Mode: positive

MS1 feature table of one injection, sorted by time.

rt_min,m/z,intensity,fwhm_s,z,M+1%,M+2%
15.20,871.428,5.2e1,3,-,-,-
15.20,532.450,3.0e1,5,-,-,-
15.20,549.475,1.9e1,6,-,-,-
15.20,647.363,1.8e1,4,-,-,-
15.20,663.620,1.8e1,7,-,-,-
15.20,611.571,1.5e1,6,-,-,-
15.20,515.325,5.4e1,5,-,-,-
15.20,540.517,4.3e1,6,-,-,-
15.20,156.993,1.9e1,5,-,-,-
15.20,102.510,1.7e1,16,-,-,-
15.20,623.595,1.6e1,5,-,-,-
15.20,527.497,1.5e1,6,-,-,-
15.21,524.477,4.2e1,6,-,-,-
15.21,539.168,2.9e1,8,3,83,-
15.21,637.590,2.6e1,4,-,-,-
15.22,510.455,4.8e1,5,-,-,-
15.22,165.991,4.4e1,27,-,-,-
15.22,622.584,3.4e1,4,-,-,-
15.22,273.123,3.2e1,3,-,-,-
15.22,563.489,3.1e1,6,-,-,-
15.22,482.451,2.6e1,7,-,-,-
15.22,641.095,1.8e1,4,-,-,-
15.22,665.627,1.8e1,7,-,-,-
15.22,337.257,1.7e1,4,-,-,-
15.22,113.519,1.6e1,13,-,-,-
15.22,609.579,1.6e1,3,-,-,-
15.22,686.607,1.5e1,5,-,-,-
15.22,647.578,1.5e1,5,-,-,-
15.23,512.482,3.8e1,9,-,-,-
15.23,579.526,2.2e1,3,-,-,-
15.24,552.509,5.1e1,10,-,-,-
15.24,286.898,2.4e1,5,-,-,-
15.24,494.775,2.1e1,5,-,-,-
15.25,144.983,5.2e1,20,-,-,-
15.25,824.475,4.8e1,5,1,57,-
15.25,314.266,2.9e1,5,-,-,-
15.25,453.759,2.7e1,8,-,-,-
15.25,658.577,2.1e1,6,-,-,-
15.26,182.965,6.7e1,11,-,-,-
15.26,593.523,2.3e1,3,-,-,-
15.26,634.565,4.1e1,4,1,50,-
15.26,588.505,3.1e1,11,-,-,-
15.26,662.610,2.9e1,3,-,-,-
15.26,607.542,2.5e1,5,-,-,-
15.26,484.451,2.3e1,7,-,-,-
15.26,518.446,1.9e1,4,-,-,-
15.26,778.478,1.7e1,4,-,-,-
15.27,284.896,3.6e1,7,-,-,-
15.27,624.590,3.1e1,6,-,-,-
15.27,114.020,3.0e1,23,-,-,-
15.27,494.438,2.7e1,3,-,-,-
15.27,702.644,2.1e1,5,-,-,-
15.27,575.488,2.0e1,3,-,-,-
15.27,715.144,1.9e1,5,-,-,-
15.27,974.453,1.7e1,3,-,-,-
15.28,115.970,6.9e1,28,-,-,-
15.28,550.495,5.7e1,16,-,-,-
15.28,632.559,4.2e1,5,-,-,-
15.28,496.449,3.9e1,16,-,-,-
15.28,100.964,2.6e1,4,-,-,-
15.28,447.225,2.6e1,7,-,-,-
15.28,541.521,2.2e1,10,-,-,-
15.28,467.245,2.1e1,3,-,-,-
15.28,607.554,2.1e1,8,-,-,-
15.28,688.629,1.8e1,2,-,-,-
15.29,604.532,4.5e1,4,-,-,-
15.29,101.014,4.2e1,32,-,-,-
15.29,664.621,2.9e1,4,-,-,-
15.29,665.611,1.5e1,6,-,-,-
15.30,552.503,5.6e1,8,-,-,-
15.30,357.277,3.9e1,3,-,-,-
15.30,472.299,2.6e1,3,-,-,-
15.30,577.519,2.5e1,5,-,-,-
15.30,571.436,1.8e1,2,-,-,-
15.31,508.231,3.9e1,4,-,-,-
15.31,138.985,3.0e1,7,-,-,-
15.31,563.503,2.6e1,10,-,-,-
15.31,379.253,2.4e1,4,-,-,-
15.31,617.535,2.1e1,5,-,-,-
15.31,967.474,2.0e1,4,-,-,-
15.31,657.563,1.8e1,5,-,-,-
15.31,615.208,5.5e1,4,-,-,-
15.31,636.600,3.5e1,13,-,-,-
15.31,638.597,3.2e1,4,-,-,-
15.31,265.242,3.1e1,4,-,-,-
15.31,529.217,3.0e1,10,-,-,-
15.31,600.367,2.5e1,6,-,-,-
15.31,767.400,2.3e1,4,-,-,-
15.31,656.548,1.6e1,5,-,-,-
15.32,522.465,4.4e1,7,-,-,-
15.32,618.553,4.4e1,4,-,-,-
15.32,482.439,3.1e1,6,-,-,-
15.32,572.481,3.1e1,4,-,-,-
15.33,538.488,6.4e1,3,1,45,-
15.33,534.463,4.4e1,17,-,-,-
15.33,620.568,4.3e1,4,-,-,-
15.33,546.467,3.8e1,6,1,53,-
15.33,577.506,3.4e1,5,-,-,-
15.33,498.467,2.7e1,5,-,-,-
15.33,509.463,1.9e1,4,-,-,-
15.34,427.280,6.1e1,12,-,-,-
15.34,765.419,5.2e1,5,-,-,-
15.34,576.516,5.2e1,5,-,-,-
15.34,624.598,3.7e1,4,-,-,-
15.34,650.602,3.5e1,8,-,-,-
15.34,600.498,3.0e1,4,-,-,-
15.34,621.582,2.9e1,3,-,-,-
15.34,100.962,2.4e1,8,-,-,-
15.34,521.448,2.1e1,5,-,-,-
15.34,631.546,1.7e1,10,-,-,-
15.34,530.434,1.7e1,7,-,-,-
15.34,466.416,1.5e1,4,-,-,-
15.35,427.272,7.2e1,3,-,-,-
15.35,536.480,6.4e1,7,-,-,-
15.35,510.466,4.7e1,4,-,-,-
15.35,658.574,3.0e1,6,-,-,-
15.35,800.463,2.8e1,5,-,-,-
15.35,670.592,2.0e1,5,-,-,-
15.35,513.484,1.5e1,4,-,-,-
15.36,535.464,2.3e1,4,-,-,-
15.36,422.337,2.1e1,8,-,-,-
15.36,675.610,1.7e1,4,-,-,-
15.36,436.339,1.7e1,4,-,-,-
15.37,586.497,2.7e1,3,-,-,-
15.37,678.633,2.6e1,6,-,-,-
15.37,527.511,2.1e1,10,-,-,-
15.37,636.589,5.1e1,8,-,-,-
15.37,593.544,3.6e1,8,-,-,-
15.37,579.525,2.9e1,4,-,-,-
15.37,555.532,2.5e1,8,-,-,-
15.37,549.482,2.5e1,7,-,-,-
15.37,603.519,2.1e1,8,-,-,-
15.37,465.222,1.6e1,4,-,-,-
15.38,165.989,4.6e1,3,-,-,-
15.38,453.769,3.4e1,5,-,-,-
15.38,551.508,3.2e1,8,-,-,-
15.38,245.879,2.9e1,6,-,-,-
15.38,607.542,2.7e1,5,-,-,-
15.38,156.993,2.1e1,6,-,-,-
15.38,668.565,1.5e1,5,-,-,-
15.39,662.606,3.6e1,6,-,-,-
15.39,482.434,2.7e1,5,-,-,-
15.39,599.382,2.7e1,6,-,-,-
15.39,553.516,2.7e1,6,-,-,-
15.39,698.600,1.7e1,6,-,-,-
15.40,576.505,6.1e1,5,-,-,-
15.40,572.468,2.8e1,4,-,-,-
15.40,511.475,2.2e1,9,-,-,-
15.40,645.556,2.1e1,8,-,-,-
15.40,587.502,1.9e1,5,-,-,-
15.40,506.223,1.6e1,8,-,-,-
15.40,137.968,1.5e1,8,-,-,-
15.41,608.565,5.5e1,18,-,-,-
15.41,554.526,5.0e1,8,-,-,-
15.41,596.561,4.3e1,4,-,-,-
15.41,508.451,4.2e1,14,-,-,-
15.41,577.519,3.5e1,7,-,-,-
15.41,457.318,3.0e1,4,-,-,-
15.41,581.524,2.8e1,4,-,-,-
15.41,638.605,2.7e1,4,-,-,-
15.41,575.485,2.4e1,4,-,-,-
15.41,113.973,2.4e1,5,-,-,-
15.42,594.557,5.3e1,3,-,-,-
15.42,616.539,3.4e1,6,-,-,-
15.42,528.522,1.7e1,5,-,-,-
15.42,610.574,5.1e1,5,-,-,-
15.42,630.555,3.9e1,5,-,-,-
15.42,138.979,3.4e1,11,-,-,-
15.42,523.464,2.8e1,5,-,-,-
15.43,733.389,7.2e1,6,-,-,-
15.43,186.975,6.4e1,4,-,-,-
15.43,622.583,5.0e1,5,-,-,-
15.43,590.528,4.9e1,21,-,-,-
15.43,482.444,1.9e1,5,-,-,-
15.44,606.551,5.9e1,20,1,57,-
15.44,567.526,3.5e1,8,-,-,-
15.44,595.553,2.9e1,7,-,-,-
15.44,687.613,1.9e1,7,-,-,-
15.45,245.874,3.4e1,6,-,-,-
15.45,284.899,3.2e1,7,-,-,-
15.45,688.627,2.9e1,15,-,-,-
15.45,700.641,2.1e1,4,-,-,-
15.46,383.259,6.3e1,6,-,-,-
15.46,568.532,5.3e1,11,-,-,-
15.46,650.604,3.7e1,5,-,-,-
15.46,662.596,3.6e1,3,-,-,-
15.46,560.480,3.6e1,13,-,-,-
15.46,520.453,3.4e1,8,-,-,-
15.46,142.992,3.1e1,23,-,-,-
15.46,597.564,2.8e1,5,-,-,-
15.46,767.421,2.6e1,6,-,-,-
15.46,561.479,2.3e1,9,-,-,-
15.47,510.463,5.7e1,7,-,-,-
15.47,534.470,4.8e1,7,-,-,-
15.47,522.468,4.5e1,5,-,-,-
15.47,512.481,4.1e1,11,-,-,-
15.47,546.467,3.1e1,4,-,-,-
15.47,532.445,3.0e1,2,-,-,-
15.47,506.435,3.0e1,13,-,-,-
15.47,581.549,3.0e1,5,-,-,-
15.47,623.573,3.0e1,4,-,-,-
15.47,600.509,2.8e1,7,-,-,-
15.47,182.962,6.6e1,12,-,-,-
15.47,636.603,4.7e1,4,-,-,-
15.47,555.526,3.5e1,6,-,-,-
15.47,165.992,3.3e1,8,-,-,-
15.47,146.980,2.8e1,18,-,-,-
15.47,765.417,2.3e1,4,-,-,-
15.47,573.475,2.3e1,6,-,-,-
15.47,686.609,1.7e1,5,-,-,-
15.47,720.664,1.6e1,4,-,-,-
15.48,186.980,5.4e1,5,-,-,-
15.48,632.563,4.9e1,8,-,-,-
15.48,715.137,1.7e1,4,-,-,-
15.48,730.667,1.5e1,7,-,-,-
15.49,724.414,4.4e1,3,-,-,-
15.49,141.957,3.2e1,5,-,-,-
15.49,468.424,2.0e1,3,-,-,-
15.49,467.246,1.9e1,3,-,-,-
15.50,496.451,4.1e1,13,-,-,-
15.50,115.969,3.7e1,7,-,-,-
15.50,619.540,2.8e1,9,-,-,-
15.50,484.458,2.5e1,5,-,-,-
15.50,673.598,2.1e1,6,-,-,-
15.50,215.127,1.5e1,4,-,-,-
15.51,580.544,6.6e1,6,-,-,-
15.51,621.574,4.3e1,9,-,-,-
15.51,663.609,2.3e1,4,-,-,-
15.51,535.469,2.2e1,10,-,-,-
15.51,716.624,1.5e1,4,-,-,-
15.51,140.963,1.5e1,4,-,-,-
15.52,334.295,6.0e1,5,-,-,-
15.52,624.588,4.4e1,6,-,-,-
15.52,610.588,3.9e1,3,-,-,-
15.52,537.486,3.8e1,6,-,-,-
15.52,672.582,3.7e1,8,-,-,-
15.52,593.545,3.5e1,4,-,-,-
15.52,146.984,2.9e1,8,-,-,-
15.52,665.623,2.3e1,9,-,-,-
15.53,586.490,3.6e1,11,-,-,-
15.53,579.530,3.5e1,8,-,-,-
15.53,525.480,3.3e1,9,-,-,-
15.53,413.242,2.7e1,5,-,-,-
15.53,542.527,2.6e1,4,-,-,-
15.53,734.683,1.8e1,7,-,-,-
15.53,671.571,1.6e1,5,-,-,-
15.53,608.558,5.7e1,6,-,-,-
15.53,553.509,3.3e1,8,-,-,-
15.54,638.612,4.8e1,12,-,-,-
15.54,560.492,3.3e1,4,-,-,-
15.54,482.437,3.1e1,4,-,-,-
15.54,558.456,2.7e1,4,-,-,-
15.54,527.500,1.9e1,5,-,-,-
15.55,592.537,6.9e1,12,-,-,-
15.55,618.548,6.8e1,13,-,-,-
15.55,616.530,4.5e1,14,-,-,-
15.55,313.259,3.8e1,3,-,-,-
15.55,609.574,3.3e1,4,-,-,-
15.55,506.439,2.5e1,3,-,-,-
15.55,583.570,2.3e1,6,-,-,-
15.56,538.498,7.5e1,23,-,-,-
15.56,552.509,7.3e1,9,-,-,-
15.56,602.526,4.6e1,9,-,-,-
15.56,551.491,3.8e1,10,-,-,-
15.56,565.516,3.6e1,4,-,-,-
15.56,561.489,2.6e1,5,-,-,-
15.56,645.563,2.0e1,4,-,-,-
15.57,606.554,5.9e1,4,-,-,-
15.57,624.599,4.7e1,4,-,-,-
15.57,672.595,2.8e1,6,-,-,-
15.57,508.248,2.5e1,7,-,-,-
15.57,611.560,2.5e1,4,-,-,-
15.57,547.471,2.0e1,4,-,-,-
15.58,567.536,3.7e1,8,-,-,-
15.58,628.547,3.4e1,6,-,-,-
15.58,609.558,3.2e1,5,-,-,-
15.58,165.991,3.0e1,5,-,-,-
15.58,500.486,2.8e1,7,-,-,-
15.58,498.477,2.8e1,6,-,-,-
15.58,589.495,2.4e1,6,-,-,-
15.58,492.422,2.4e1,17,-,-,-
15.58,136.021,1.6e1,4,-,-,-
15.58,536.482,6.3e1,8,-,-,-
15.58,548.474,5.8e1,5,-,-,-
15.58,510.472,4.5e1,4,1,50,-
15.58,603.513,2.8e1,7,-,-,-
15.58,686.609,2.6e1,3,-,-,-
15.58,706.654,2.3e1,5,-,-,-
15.58,470.436,2.1e1,7,-,-,-
15.59,522.471,5.6e1,14,-,-,-
15.59,534.460,5.5e1,6,-,-,-
15.59,338.325,4.8e1,6,-,-,-
15.59,553.518,4.2e1,9,-,-,-
15.59,406.313,3.7e1,5,-,-,-
15.59,674.600,3.6e1,8,-,-,-
15.59,549.478,3.4e1,4,-,-,-
15.59,484.451,2.5e1,5,-,-,-
15.59,597.573,2.2e1,6,-,-,-
15.59,730.670,2.1e1,3,-,-,-
15.59,649.361,2.1e1,4,-,-,-
15.59,103.964,1.8e1,11,-,-,-
15.60,618.386,5.3e1,5,-,-,-
15.60,383.244,4.7e1,2,-,-,-
15.60,662.613,4.3e1,7,-,-,-
15.60,616.362,3.7e1,4,-,-,-
15.60,505.211,3.4e1,3,-,-,-
15.60,313.255,3.0e1,6,-,-,-
15.60,631.540,2.8e1,5,-,-,-
15.60,575.486,2.6e1,12,-,-,-
15.60,114.019,2.1e1,9,-,-,-
15.60,627.514,1.6e1,4,-,-,-
15.61,113.017,5.8e1,9,-,-,-
15.61,615.373,5.0e1,4,-,-,-
15.61,560.480,4.3e1,9,-,-,-
15.61,642.555,3.1e1,4,-,-,-
15.61,651.606,2.9e1,4,-,-,-
15.61,700.619,1.9e1,5,-,-,-
15.62,140.996,6.5e1,20,-,-,-
15.62,660.596,4.7e1,3,-,-,-
15.62,508.447,4.2e1,5,-,-,-
15.62,145.957,3.9e1,10,-,-,-
15.62,595.551,3.6e1,9,-,-,-
15.62,520.455,3.5e1,10,-,-,-
15.62,782.519,3.1e1,5,-,-,-
15.62,647.595,2.9e1,8,-,-,-
15.62,181.120,2.1e1,5,-,-,-
15.63,578.525,7.6e1,22,-,-,-
15.63,555.530,3.3e1,7,-,-,-
15.63,544.443,2.0e1,5,-,-,-
15.64,182.960,5.4e1,7,-,-,-
15.64,186.980,4.6e1,17,-,-,-
15.64,623.575,3.2e1,12,-,-,-
15.64,633.560,2.9e1,6,-,-,-
15.64,765.415,2.3e1,6,-,-,-
15.64,682.575,2.1e1,6,-,-,-
15.64,673.587,2.0e1,6,-,-,-
15.64,635.582,3.1e1,5,-,-,-
15.64,513.494,1.7e1,7,-,-,-
15.65,594.546,6.4e1,6,-,-,-
15.65,638.600,5.3e1,7,1,40,-
15.65,510.467,4.6e1,5,-,-,-
15.66,582.558,4.6e1,5,-,-,-
15.66,630.543,4.3e1,9,-,-,-
15.67,594.551,7.4e1,4,-,-,-
15.67,593.544,4.8e1,6,-,-,-
15.67,384.333,1.8e1,6,-,-,-
15.67,724.617,1.5e1,7,-,-,-
15.68,406.305,5.7e1,6,-,-,-
15.68,534.467,4.8e1,4,-,-,-
15.68,658.570,3.6e1,16,-,-,-
15.68,619.538,3.4e1,4,-,-,-
15.68,730.659,2.4e1,3,-,-,-
15.68,482.435,2.2e1,3,-,-,-
15.69,634.581,6.7e1,35,-,-,-
15.69,548.484,6.1e1,21,-,-,-
15.69,182.964,4.7e1,5,-,-,-
15.69,704.643,2.7e1,10,-,-,-
15.69,184.983,7.7e1,16,-,-,-
15.69,540.514,6.7e1,10,-,-,-
15.69,524.482,6.5e1,30,-,-,-
15.69,650.607,6.1e1,9,-,-,-
15.69,742.663,1.7e1,4,-,-,-
15.70,590.518,7.5e1,25,-,-,-
15.70,932.542,5.7e1,5,-,-,-
15.70,610.584,4.7e1,8,-,-,-
15.70,338.333,4.6e1,9,-,-,-
15.70,574.488,4.5e1,5,-,-,-
15.70,146.983,2.7e1,10,-,-,-
15.70,598.570,2.5e1,4,-,-,-
15.70,715.122,2.2e1,5,-,-,-
15.70,934.556,2.2e1,3,-,-,-
15.70,530.335,1.5e1,4,-,-,-
15.71,636.590,6.3e1,8,1,53,-
15.71,596.562,5.3e1,4,1,41,-
15.71,534.457,4.4e1,3,-,-,-
15.71,614.525,3.6e1,4,-,-,-
15.71,549.484,3.5e1,4,-,-,-
15.71,383.257,2.2e1,5,-,-,-
15.71,706.649,2.2e1,3,-,-,-
15.71,911.471,1.8e1,3,-,-,-
15.71,547.474,1.7e1,7,-,-,-
15.71,585.468,1.5e1,3,-,-,-
15.72,243.878,4.6e1,13,-,-,-
15.72,672.588,3.5e1,4,-,-,-
15.72,628.531,3.3e1,6,-,-,-
15.72,615.530,2.8e1,5,-,-,-
15.73,578.530,7.8e1,6,-,-,-
15.73,594.560,7.5e1,5,-,-,-
15.73,666.635,4.9e1,7,-,-,-
15.73,674.610,4.4e1,8,-,-,-
15.73,565.514,3.7e1,8,-,-,-
15.73,635.572,3.3e1,4,-,-,-
15.73,514.497,2.0e1,7,-,-,-
15.73,518.433,1.9e1,3,-,-,-
15.73,718.665,1.7e1,5,-,-,-
15.74,548.475,5.8e1,14,-,-,-
15.74,662.606,5.3e1,13,-,-,-
15.74,591.519,5.2e1,9,-,-,-
15.74,541.514,3.1e1,15,-,-,-
15.74,686.613,2.7e1,4,-,-,-
